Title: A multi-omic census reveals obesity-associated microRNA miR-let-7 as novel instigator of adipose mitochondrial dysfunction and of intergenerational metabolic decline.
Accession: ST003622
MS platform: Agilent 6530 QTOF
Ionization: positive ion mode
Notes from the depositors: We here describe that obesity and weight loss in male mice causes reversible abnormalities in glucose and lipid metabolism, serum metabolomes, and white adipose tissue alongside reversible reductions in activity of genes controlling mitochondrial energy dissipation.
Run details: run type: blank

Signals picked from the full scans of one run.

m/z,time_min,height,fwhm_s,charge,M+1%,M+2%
551.357,7.54,2.4e3,4,1,28,-
407.209,7.54,1.1e3,5,-,-,-
326.522,7.54,1.0e3,5,-,-,-
567.327,7.54,9.5e2,3,-,-,-
145.985,7.54,3.2e3,29,-,-,-
507.330,7.54,2.0e3,4,-,-,-
273.168,7.54,1.2e3,9,-,-,-
1036.653,7.54,1.1e3,7,1,56,-
284.330,7.55,7.6e2,6,-,-,-
194.151,7.55,7.3e2,4,-,-,-
509.278,7.55,7.2e2,8,-,-,-
502.373,7.55,3.5e3,4,1,41,-
375.248,7.55,2.6e3,4,-,-,-
370.295,7.55,2.5e3,3,-,-,-
327.190,7.55,7.5e2,3,-,-,-
375.252,7.56,2.9e3,3,1,41,-
414.322,7.56,2.7e3,3,-,-,-
463.303,7.56,2.3e3,4,-,-,-
405.297,7.56,1.2e3,5,-,-,-
424.360,7.56,1.1e3,5,-,-,-
328.383,7.56,9.9e2,33,-,-,-
683.426,7.56,9.9e2,3,-,-,-
703.560,7.56,9.5e2,11,-,-,-
724.504,7.56,8.2e2,5,-,-,-
178.126,7.56,7.9e2,3,-,-,-
389.241,7.56,7.5e2,5,-,-,-
257.303,7.57,1.5e3,43,-,-,-
371.290,7.57,1.4e3,2,-,-,-
294.185,7.57,1.2e3,3,-,-,-
136.056,7.57,1.1e3,3,-,-,-
997.692,7.57,1.0e3,21,-,-,-
239.154,7.57,7.9e2,6,-,-,-
173.080,7.57,7.9e2,10,-,-,-
366.322,7.57,9.0e2,1,-,-,-
327.247,7.57,8.1e2,3,-,-,-
343.373,7.57,7.8e2,12,-,-,-
426.314,7.58,1.4e3,4,-,-,-
727.454,7.58,1.1e3,2,-,-,-
332.329,7.58,9.7e2,16,-,-,-
373.226,7.58,8.4e2,2,-,-,-
888.546,7.58,8.3e2,3,1,54,-
279.156,7.58,8.2e2,5,-,-,-
429.304,7.59,8.6e2,4,-,-,-
413.288,7.59,8.0e2,3,-,-,-
200.236,7.59,7.6e2,6,-,-,-
263.075,7.59,1.8e3,6,-,-,-
443.305,7.60,2.4e3,11,-,-,-
145.079,7.60,2.3e3,19,-,-,-
104.107,7.60,1.2e3,19,-,-,-
380.336,7.60,1.1e3,12,-,-,-
298.349,7.60,9.3e2,3,-,-,-
194.155,7.60,8.2e2,2,-,-,-
342.376,7.60,2.0e3,2,-,-,-
339.271,7.60,1.4e3,22,-,-,-
424.362,7.60,7.5e2,7,-,-,-
844.516,7.61,1.7e3,5,-,-,-
406.205,7.62,2.2e3,10,-,-,-
385.291,7.62,1.3e3,10,-,-,-
498.902,7.62,8.9e2,31,-,-,-
383.203,7.62,1.6e3,13,-,-,-
261.131,7.62,1.5e3,2,-,-,-
800.491,7.63,1.8e3,4,1,46,42
458.340,7.63,1.3e3,5,-,-,-
434.200,7.63,8.9e2,7,-,-,-
458.276,7.63,1.5e3,4,-,-,-
747.534,7.63,8.2e2,12,-,-,-
725.523,7.63,8.0e2,5,-,-,-
116.105,7.63,7.4e2,6,-,-,-
118.087,7.63,7.3e2,8,-,-,-
426.318,7.64,1.0e3,2,-,-,-
360.344,7.64,9.1e2,4,-,-,-
274.271,7.64,8.7e2,8,-,-,-
756.468,7.64,1.6e3,5,-,-,-
135.003,7.64,1.1e3,17,-,-,-
294.939,7.64,9.7e2,18,-,-,-
357.275,7.64,7.6e2,5,-,-,-
901.445,7.65,2.0e3,6,-,-,-
332.332,7.65,1.0e3,5,-,-,-
463.305,7.65,7.3e2,4,-,-,-
339.273,7.65,1.4e3,5,-,-,-
167.035,7.65,1.2e3,35,-,-,-
178.124,7.65,1.1e3,2,-,-,-
780.538,7.66,8.1e2,3,1,61,-
757.463,7.66,8.0e2,6,-,-,-
399.216,7.66,2.1e3,6,-,-,-
712.440,7.66,1.0e3,5,1,56,-
703.546,7.66,8.3e2,3,-,-,-
668.419,7.66,7.5e2,3,-,-,-
405.292,7.67,9.7e2,2,-,-,-
368.422,7.68,8.5e2,11,-,-,-
271.156,7.68,7.7e2,5,-,-,-
663.452,7.68,7.4e2,9,-,-,-
261.134,7.68,1.6e3,18,-,-,-
501.161,7.68,1.2e3,8,-,-,-
736.513,7.68,8.1e2,5,1,57,-
407.209,7.69,1.0e3,4,-,-,-
725.533,7.69,9.2e2,2,-,-,-
242.925,7.69,8.5e2,13,-,-,-
380.330,7.69,8.4e2,6,-,-,-
435.336,7.69,8.2e2,10,-,-,-
915.416,7.70,3.3e3,7,1,56,37
362.926,7.70,1.2e3,15,-,-,-
443.307,7.70,2.3e3,6,-,-,-
448.347,7.71,1.3e3,12,-,-,-
100.185,7.71,1.3e3,15,-,-,-
158.154,7.71,1.1e3,5,-,-,-
459.276,7.71,9.1e2,16,-,-,-
426.315,7.71,8.7e2,5,-,-,-
692.499,7.71,7.6e2,3,1,60,-
767.528,7.72,1.0e3,3,-,-,-
360.340,7.73,1.0e3,19,-,-,-
694.141,7.73,8.2e2,22,-,-,-
810.561,7.73,1.2e3,20,-,-,-
328.382,7.73,1.1e3,2,-,-,-
159.023,7.73,1.1e3,5,-,-,-
135.003,7.73,9.0e2,13,-,-,-
116.107,7.73,7.6e2,12,-,-,-
298.346,7.74,1.0e3,7,-,-,-
279.153,7.74,8.1e2,4,-,-,-
263.077,7.74,1.9e3,34,-,-,-
331.211,7.74,8.2e2,6,-,-,-
443.308,7.75,2.2e3,14,-,-,-
328.387,7.75,7.2e2,4,-,-,-
107.967,7.76,1.1e3,34,-,-,-
662.450,7.76,7.6e2,2,-,-,-
159.028,7.76,1.3e3,12,-,-,-
681.492,7.76,8.8e2,5,-,-,-
271.154,7.77,9.5e2,5,-,-,-
434.201,7.77,8.2e2,10,-,-,-
122.091,7.78,2.1e3,4,-,-,-
261.131,7.78,1.9e3,5,-,-,-
195.126,7.78,1.3e3,7,-,-,-
509.276,7.78,9.6e2,4,-,-,-
663.449,7.78,8.1e2,5,-,-,-
566.885,7.78,7.7e2,17,-,-,-
767.535,7.78,7.4e2,10,-,-,-
227.126,7.78,2.3e3,32,-,-,-
635.459,7.78,7.9e2,6,-,-,-
811.571,7.78,7.9e2,3,-,-,-
257.305,7.79,1.2e3,3,-,-,-
147.078,7.79,1.0e3,2,-,-,-
471.276,7.79,1.3e3,8,-,-,-
716.124,7.79,9.8e2,43,-,-,-
103.131,7.80,1.8e3,68,-,-,-
341.358,7.80,1.1e3,19,-,-,-
703.529,7.80,9.3e2,5,-,-,-
341.270,7.80,2.3e3,6,-,-,-
473.340,7.80,1.5e3,4,-,-,-
178.121,7.80,9.1e2,5,-,-,-
679.474,7.80,8.6e2,7,-,-,-
648.467,7.80,7.9e2,4,-,-,-
401.265,7.80,7.4e2,2,-,-,-
276.169,7.81,1.7e3,13,-,-,-
363.313,7.81,1.6e3,2,-,-,-
430.319,7.81,1.2e3,5,-,-,-
274.275,7.81,8.5e2,9,-,-,-
284.326,7.81,9.1e2,6,-,-,-
590.422,7.81,8.7e2,6,-,-,-
200.237,7.81,7.3e2,11,-,-,-
136.056,7.82,1.2e3,16,-,-,-
561.384,7.82,7.7e2,4,-,-,-
637.465,7.82,7.4e2,3,-,-,-
455.307,7.82,1.4e3,27,-,-,-
732.550,7.82,1.3e3,3,-,-,-
501.167,7.82,1.1e3,25,-,-,-
386.296,7.82,1.0e3,5,-,-,-
900.439,7.82,7.4e2,3,-,-,-
298.345,7.83,1.0e3,6,-,-,-
430.312,7.84,9.0e2,5,-,-,-
274.272,7.84,7.8e2,3,-,-,-
239.151,7.84,7.6e2,2,-,-,-
468.393,7.84,3.1e3,6,1,33,-
195.122,7.84,1.3e3,3,-,-,-
150.027,7.84,1.3e3,37,-,-,-
659.479,7.84,1.1e3,9,-,-,-
471.266,7.84,9.0e2,1,-,-,-
243.941,7.84,7.6e2,7,-,-,-
429.317,7.85,2.9e3,7,-,-,-
688.521,7.85,2.0e3,3,1,52,-
425.362,7.85,1.4e3,6,-,-,-
689.513,7.85,9.2e2,4,-,-,-
273.170,7.85,1.2e3,5,-,-,-
182.190,7.86,1.9e3,47,-,-,-
229.271,7.86,1.1e3,9,-,-,-
441.526,7.86,1.1e3,3,-,-,-
331.205,7.86,1.0e3,6,-,-,-
64.104,7.86,9.4e2,28,-,-,-
445.284,7.86,7.4e2,2,-,-,-
413.244,7.86,1.6e3,4,-,-,-
136.053,7.86,1.4e3,6,-,-,-
426.321,7.86,8.6e2,3,-,-,-
644.493,7.87,2.8e3,3,1,45,-
406.205,7.87,2.5e3,16,-,-,-
471.281,7.87,9.7e2,2,-,-,-
659.488,7.87,9.6e2,3,-,-,-
242.926,7.87,8.1e2,13,-,-,-
878.481,7.87,9.6e2,9,-,-,-
434.196,7.87,8.8e2,6,-,-,-
509.280,7.87,7.7e2,6,-,-,-
273.223,7.88,2.7e3,3,-,-,-
122.093,7.88,2.3e3,12,-,-,-
405.296,7.88,1.1e3,10,-,-,-
350.325,7.88,1.0e3,7,-,-,-
326.522,7.88,8.9e2,4,-,-,-
102.209,7.88,8.5e2,17,-,-,-
294.940,7.89,1.1e3,10,-,-,-
522.597,7.89,8.0e2,12,-,-,-
649.440,7.89,7.8e2,2,-,-,-
615.459,7.89,7.6e2,6,-,-,-
605.427,7.89,1.2e3,2,-,-,-
836.451,7.89,1.0e3,9,-,-,-
399.308,7.89,9.0e2,3,-,-,-
456.308,7.89,7.7e2,2,-,-,-
103.131,7.90,1.7e3,8,-,-,-
621.401,7.90,7.3e2,3,-,-,-
340.359,7.90,2.7e3,11,-,-,-
561.394,7.90,1.5e3,4,-,-,-
368.421,7.90,1.0e3,10,-,-,-
147.079,7.90,9.3e2,5,-,-,-
329.190,7.90,9.3e2,7,-,-,-
215.126,7.90,7.5e2,3,-,-,-
811.561,7.90,7.2e2,14,-,-,-
104.107,7.91,1.1e3,12,-,-,-
145.114,7.91,1.1e3,2,-,-,-
124.087,7.91,9.5e2,19,-,-,-
271.154,7.91,7.5e2,5,-,-,-
406.296,7.91,7.2e2,5,-,-,-
834.450,7.92,1.2e3,3,1,57,-
790.431,7.92,9.2e2,9,1,60,68
517.372,7.92,2.4e3,3,1,28,-
405.278,7.92,1.7e3,1,-,-,-
790.423,7.92,9.9e2,5,-,-,-
331.205,7.92,9.3e2,3,-,-,-
127.110,7.92,8.8e2,4,-,-,-
748.412,7.92,7.5e2,8,-,-,-
430.914,7.93,1.5e3,48,-,-,-
383.203,7.93,9.8e2,12,-,-,-
102.083,7.93,9.1e2,7,-,-,-
443.223,7.93,1.2e3,4,-,-,-
489.322,7.93,9.1e2,3,-,-,-
364.321,7.94,1.4e3,3,-,-,-
107.967,7.94,8.8e2,7,-,-,-
659.982,7.94,7.6e2,10,-,-,-
694.141,7.94,7.5e2,14,-,-,-
357.242,7.95,3.5e3,3,1,24,-
401.268,7.95,2.1e3,3,-,-,-
445.290,7.95,1.3e3,3,-,-,-
273.168,7.95,1.1e3,5,-,-,-
997.697,7.95,9.1e2,7,-,-,-
331.211,7.95,9.7e2,12,-,-,-
746.419,7.95,7.5e2,4,-,-,-
298.347,7.96,7.8e2,4,-,-,-
679.469,7.96,7.7e2,4,-,-,-
485.197,7.96,1.6e3,3,-,-,-
355.282,7.96,1.3e3,12,-,-,-
834.450,7.96,8.9e2,3,-,-,-
644.459,7.96,8.1e2,2,-,-,-
637.461,7.97,1.3e3,10,2,47,-
159.027,7.97,1.1e3,6,-,-,-
501.163,7.97,1.1e3,8,-,-,-
332.328,7.97,8.4e2,13,-,-,-
328.385,7.97,7.7e2,4,-,-,-
57.071,7.98,2.4e3,22,-,-,-
944.994,7.98,1.2e3,16,-,-,-
136.057,7.98,1.2e3,7,-,-,-
333.304,7.98,7.7e2,2,-,-,-
471.278,7.98,9.8e2,6,-,-,-
149.122,7.98,7.8e2,9,-,-,-
556.431,7.99,9.9e2,5,-,-,-
480.235,8.00,2.6e3,10,1,35,-
144.035,8.00,1.2e3,21,-,-,-
418.299,8.00,8.8e2,12,-,-,-
585.382,8.00,8.3e2,4,-,-,-
637.971,8.00,7.7e2,5,-,-,-
746.407,8.00,7.7e2,3,-,-,-
391.283,8.00,2.5e3,19,-,-,-
186.982,8.00,2.0e3,12,-,-,-
634.450,8.00,1.1e3,6,-,-,-
659.480,8.00,1.0e3,5,-,-,-
114.068,8.01,2.3e3,30,-,-,-
279.159,8.01,1.1e3,3,-,-,-
140.996,8.01,7.9e2,8,-,-,-
369.249,8.01,7.4e2,3,-,-,-
350.326,8.01,2.2e3,7,-,-,-
352.338,8.01,1.8e3,6,-,-,-
426.315,8.01,1.7e3,5,-,-,-
394.352,8.01,1.5e3,7,1,36,-
438.378,8.01,1.3e3,9,-,-,-
239.150,8.01,1.2e3,6,-,-,-
435.338,8.01,1.1e3,6,-,-,-
482.399,8.01,9.5e2,3,-,-,-
501.171,8.01,7.7e2,4,-,-,-
405.296,8.02,1.7e3,8,1,30,-
167.034,8.02,1.3e3,11,-,-,-
182.987,8.02,1.2e3,4,-,-,-
703.567,8.02,9.8e2,5,-,-,-
723.508,8.02,8.3e2,21,-,-,-
590.424,8.02,8.2e2,11,-,-,-
607.264,8.02,8.2e2,2,-,-,-
145.954,8.02,8.1e2,8,-,-,-
195.123,8.02,2.5e3,6,-,-,-
615.459,8.02,1.3e3,6,2,80,-
663.450,8.02,9.2e2,12,1,68,-
158.153,8.03,2.5e3,4,-,-,-
130.159,8.03,2.3e3,2,-,-,-
141.959,8.03,1.6e3,6,-,-,-
593.442,8.03,1.1e3,9,-,-,-
256.176,8.03,9.7e2,6,-,-,-
526.426,8.03,8.4e2,6,-,-,-
459.279,8.03,8.3e2,5,-,-,-
116.106,8.03,7.5e2,13,-,-,-
279.154,8.03,1.1e3,2,-,-,-
810.553,8.03,9.4e2,6,-,-,-
571.429,8.05,1.0e3,7,-,-,-
616.459,8.05,7.9e2,2,-,-,-
767.529,8.05,7.8e2,12,-,-,-
435.333,8.06,8.9e2,2,-,-,-
144.035,8.07,1.1e3,5,-,-,-
100.184,8.07,1.2e3,5,-,-,-
570.445,8.07,7.2e2,6,-,-,-
435.340,8.08,1.0e3,2,-,-,-
634.446,8.08,9.5e2,6,-,-,-
368.426,8.08,7.5e2,9,-,-,-
383.205,8.09,1.0e3,13,-,-,-
271.154,8.09,9.1e2,6,-,-,-
456.309,8.09,8.3e2,8,-,-,-
443.308,8.09,3.0e3,6,-,-,-
273.169,8.09,1.1e3,4,-,-,-
136.053,8.10,1.1e3,8,-,-,-
480.240,8.11,1.2e3,3,-,-,-
394.346,8.11,9.5e2,3,-,-,-
352.896,8.11,7.3e2,3,-,-,-
355.281,8.12,2.0e3,4,-,-,-
394.352,8.12,1.1e3,3,-,-,-
683.435,8.12,7.5e2,4,-,-,-
427.250,8.12,2.1e3,11,-,-,-
331.095,8.13,1.1e3,5,-,-,-
663.460,8.13,7.6e2,3,-,-,-
271.156,8.13,9.4e2,3,-,-,-
862.619,8.13,8.3e2,3,-,-,-
243.132,8.14,8.8e2,6,-,-,-
428.252,8.14,8.4e2,2,-,-,-
353.342,8.14,7.3e2,5,-,-,-
634.877,8.14,2.3e3,4,1,17,-
352.338,8.14,1.5e3,9,-,-,-
309.133,8.14,8.2e2,3,-,-,-
294.941,8.15,2.9e3,6,-,-,-
216.924,8.15,1.2e3,3,-,-,-
614.484,8.15,8.7e2,6,-,-,-
573.899,8.15,8.0e2,2,-,-,-
566.890,8.16,3.0e3,4,-,-,-
294.938,8.16,3.0e3,5,-,-,-
899.441,8.16,2.4e3,6,1,58,-
702.862,8.16,2.3e3,4,-,-,-
838.838,8.16,1.6e3,4,-,-,-
906.820,8.16,1.4e3,4,-,-,-
1042.799,8.16,1.3e3,4,-,-,-
974.811,8.16,1.2e3,5,-,-,-
570.449,8.16,1.1e3,5,1,49,-
486.191,8.16,8.1e2,7,-,-,-
509.283,8.16,1.9e3,6,-,-,-
770.850,8.16,1.7e3,5,1,28,-
997.694,8.16,1.4e3,6,1,86,32
983.713,8.16,9.6e2,5,-,-,-
135.002,8.17,1.7e3,5,-,-,-
385.183,8.17,8.4e2,5,-,-,-
270.977,8.17,8.3e2,5,-,-,-
526.433,8.17,1.1e3,3,-,-,-
273.165,8.17,1.0e3,3,-,-,-
862.602,8.17,8.5e2,4,-,-,-
923.804,8.17,7.4e2,2,-,-,-
227.959,8.17,7.4e2,7,-,-,-
311.933,8.18,2.0e3,3,-,-,-
575.408,8.18,1.9e3,5,-,-,-
379.916,8.18,1.7e3,2,-,-,-
447.338,8.18,1.4e3,2,-,-,-
349.182,8.18,1.1e3,4,-,-,-
526.424,8.18,1.0e3,3,-,-,-
437.235,8.18,7.6e2,2,-,-,-
397.237,8.18,7.4e2,5,-,-,-
328.918,8.18,1.9e3,2,-,-,-
311.929,8.18,1.5e3,5,-,-,-
771.483,8.18,9.3e2,8,1,52,-
329.189,8.18,7.9e2,5,-,-,-
385.287,8.19,1.1e3,8,-,-,-
393.295,8.19,9.8e2,8,-,-,-
179.970,8.19,9.6e2,2,-,-,-
727.459,8.19,1.1e3,7,-,-,-
815.507,8.19,7.3e2,5,-,-,-
487.357,8.20,3.2e3,3,1,35,-
413.892,8.20,2.1e3,2,-,-,-
444.330,8.20,1.3e3,3,-,-,-
683.427,8.20,1.1e3,8,1,39,54
576.394,8.20,1.1e3,2,-,-,-
309.129,8.20,1.0e3,4,-,-,-
944.983,8.20,1.0e3,4,-,-,-
663.449,8.20,9.7e2,3,-,-,-
385.176,8.20,9.6e2,4,-,-,-
311.252,8.20,8.3e2,2,-,-,-
247.884,8.21,2.3e3,1,-,-,-
